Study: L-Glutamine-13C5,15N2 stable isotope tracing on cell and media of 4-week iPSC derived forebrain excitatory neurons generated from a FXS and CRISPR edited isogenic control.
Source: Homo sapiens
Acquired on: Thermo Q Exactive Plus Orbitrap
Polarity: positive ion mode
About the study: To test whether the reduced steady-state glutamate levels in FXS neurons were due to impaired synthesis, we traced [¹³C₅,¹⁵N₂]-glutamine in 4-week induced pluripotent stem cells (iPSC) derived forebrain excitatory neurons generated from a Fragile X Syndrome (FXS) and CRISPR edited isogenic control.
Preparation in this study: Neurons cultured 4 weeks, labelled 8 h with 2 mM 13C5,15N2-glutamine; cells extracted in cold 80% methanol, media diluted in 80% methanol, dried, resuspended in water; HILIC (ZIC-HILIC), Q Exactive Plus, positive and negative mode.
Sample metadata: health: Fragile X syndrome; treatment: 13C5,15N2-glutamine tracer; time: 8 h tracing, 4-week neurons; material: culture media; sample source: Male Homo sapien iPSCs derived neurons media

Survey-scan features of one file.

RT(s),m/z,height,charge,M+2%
121,86.952,4.0e5,-,-
121,452.249,4.0e5,-,-
121,396.331,3.9e5,-,-
121,81.393,3.7e5,-,-
121,81.170,3.6e5,-,-
121,778.537,3.4e5,-,-
121,399.251,2.7e5,-,-
121,95.050,2.6e5,-,-
121,279.232,1.9e5,-,-
121,84.732,1.8e5,-,-
122,330.227,7.8e5,-,-
122,360.238,6.8e5,-,-
122,295.190,6.8e5,-,-
122,620.437,6.8e5,1,-
122,81.618,5.7e5,-,-
122,378.212,5.5e5,-,-
122,344.243,5.2e5,-,-
122,84.508,5.0e5,-,-
122,427.305,4.8e5,-,-
122,341.175,4.8e5,-,-
122,293.191,4.8e5,-,-
122,362.217,4.6e5,-,-
122,309.206,4.4e5,-,-
122,678.506,4.2e5,-,-
122,352.306,4.0e5,-,-
122,283.190,4.0e5,-,-
122,384.310,4.0e5,-,-
122,797.588,3.8e5,1,-
122,449.312,3.7e5,-,-
122,157.086,3.4e5,-,-
122,339.253,3.3e5,-,-
122,308.279,3.3e5,-,-
122,133.101,3.2e5,-,-
122,81.730,2.7e5,-,-
122,355.154,2.6e5,-,-
122,770.604,2.5e5,-,-
122,84.061,2.1e5,-,-
124,132.081,7.9e5,-,-
124,119.086,6.6e5,-,-
124,508.181,6.5e5,-,-
124,221.117,6.4e5,-,-
124,460.269,6.1e5,-,-
124,271.154,6.0e5,-,-
124,311.185,4.8e5,-,-
124,253.180,4.6e5,-,-
124,357.170,4.5e5,-,-
124,239.164,4.3e5,-,-
124,392.228,4.3e5,-,-
124,291.253,4.0e5,-,-
124,255.195,3.7e5,-,-
124,474.249,3.6e5,-,-
124,388.269,3.5e5,-,-
124,169.122,3.2e5,-,-
124,235.133,3.2e5,-,-
124,98.985,2.8e5,-,-
124,335.279,2.5e5,-,-
125,309.148,7.0e5,-,-
125,181.122,6.9e5,-,-
125,421.317,6.7e5,-,-
125,209.154,6.4e5,-,-
125,744.589,6.2e5,1,-
125,748.583,6.1e5,-,-
125,125.096,6.0e5,-,-
125,251.164,5.6e5,-,-
125,302.196,5.6e5,-,-
125,446.275,5.4e5,-,-
125,107.086,5.4e5,-,-
125,386.254,5.1e5,-,-
125,239.128,4.6e5,-,-
125,425.157,4.2e5,-,-
125,378.249,3.9e5,-,-
125,265.143,3.5e5,-,-
125,81.070,3.4e5,-,-
125,221.153,3.1e5,-,-
125,328.212,3.0e5,-,-
125,135.081,2.9e5,-,-
125,83.050,2.9e5,-,-
126,137.096,8.0e5,-,-
126,139.112,7.8e5,-,-
126,288.253,6.6e5,-,-
126,274.165,6.6e5,-,-
126,147.065,6.6e5,-,-
126,167.107,6.1e5,-,-
126,334.186,5.8e5,-,-
126,171.102,5.5e5,-,-
126,718.573,5.4e5,1,-
126,149.133,5.3e5,-,-
126,213.148,4.7e5,-,-
126,380.228,4.7e5,-,-
126,364.233,4.7e5,-,-
126,153.091,4.5e5,-,-
126,191.107,3.7e5,-,-
126,129.055,3.7e5,-,-
126,93.070,3.5e5,-,-
126,185.117,3.3e5,-,-
126,183.138,3.1e5,-,-
126,795.609,3.0e5,-,-
126,125.000,2.7e5,-,-
126,416.215,2.1e5,-,-
128,272.186,7.8e5,-,-
128,485.359,7.7e5,-,-
128,675.543,7.6e5,-,-
128,754.572,7.3e5,-,-
128,613.183,7.0e5,-,-
128,251.128,6.8e5,-,-
128,210.170,6.6e5,-,-
128,445.233,5.7e5,-,-
128,701.559,5.5e5,-,-
128,135.117,5.1e5,-,-
128,408.259,4.8e5,-,-
128,237.169,4.6e5,-,-
128,334.222,4.4e5,-,-
128,768.589,4.2e5,-,-
128,372.217,4.1e5,-,-
128,253.143,3.7e5,-,-
128,350.218,3.6e5,-,-
128,165.127,3.2e5,-,-
128,716.558,3.1e5,-,-
128,486.285,3.1e5,-,-
129,139.075,7.1e5,-,-
129,81.618,6.2e5,-,-
129,219.102,6.0e5,-,-
129,163.075,5.5e5,-,-
129,237.149,5.2e5,-,-
129,300.217,4.8e5,-,-
129,689.558,4.8e5,-,-
129,348.238,4.6e5,-,-
129,474.327,4.4e5,-,-
129,773.588,3.5e5,-,-
129,281.175,2.9e5,-,-
129,197.154,2.3e5,-,-
131,386.275,5.9e5,-,-
131,127.076,5.8e5,-,-
131,702.543,5.4e5,1,-
131,430.301,5.1e5,-,-
131,85.065,5.0e5,-,-
131,285.170,4.4e5,-,-
131,346.222,4.4e5,-,-
131,197.117,3.6e5,-,-
131,117.103,3.4e5,-,-
131,362.253,2.3e5,-,-
132,285.204,7.5e5,-,-
132,188.128,7.3e5,-,-
132,813.683,6.9e5,1,-
132,720.589,5.9e5,-,-
132,193.122,5.8e5,-,-
132,332.207,5.6e5,-,-
132,449.236,5.1e5,-,-
132,729.590,4.9e5,-,-
132,260.149,2.9e5,-,-
132,520.337,2.5e5,-,-
134,416.285,7.0e5,-,-
134,141.091,6.8e5,-,-
134,114.038,6.7e5,-,-
134,101.060,6.2e5,-,-
134,162.100,6.0e5,-,-
134,109.065,5.1e5,-,-
134,775.603,4.3e5,-,-
134,241.143,4.3e5,-,-
134,460.312,4.3e5,-,-
134,251.185,4.1e5,-,-
134,246.170,4.1e5,-,-
134,687.203,4.1e5,-,-
134,117.091,3.8e5,-,-
134,151.112,3.7e5,-,-
134,229.144,3.7e5,-,-
134,180.110,2.9e5,-,-
134,196.154,2.1e5,-,-
135,372.259,7.2e5,-,-
135,298.222,6.6e5,-,-
135,169.086,6.4e5,-,-
135,522.355,6.4e5,-,-
135,336.202,6.3e5,-,-
135,311.206,5.1e5,-,-
135,209.117,4.8e5,-,-
135,124.084,3.9e5,-,-
135,306.191,3.6e5,-,-
135,348.202,2.2e5,-,-
136,178.131,6.9e5,-,-
136,358.243,6.5e5,-,-
136,155.107,5.7e5,-,-
136,360.201,4.1e5,-,-
136,402.270,3.8e5,-,-
136,494.324,3.8e5,-,-
136,290.160,3.3e5,-,-
136,745.592,2.8e5,-,-
136,221.117,2.0e5,-,-
138,476.307,3.1e5,-,-
138,336.238,2.8e5,-,-
138,234.149,2.7e5,-,-
138,276.180,2.5e5,-,-
139,432.280,4.7e5,-,-
139,520.509,4.3e5,-,-
139,205.122,2.4e5,-,-
141,388.254,7.3e5,-,-
141,297.191,4.6e5,-,-
141,216.196,4.5e5,-,-
141,833.241,4.1e5,-,-
141,462.212,3.5e5,-,-
141,366.249,3.4e5,-,-
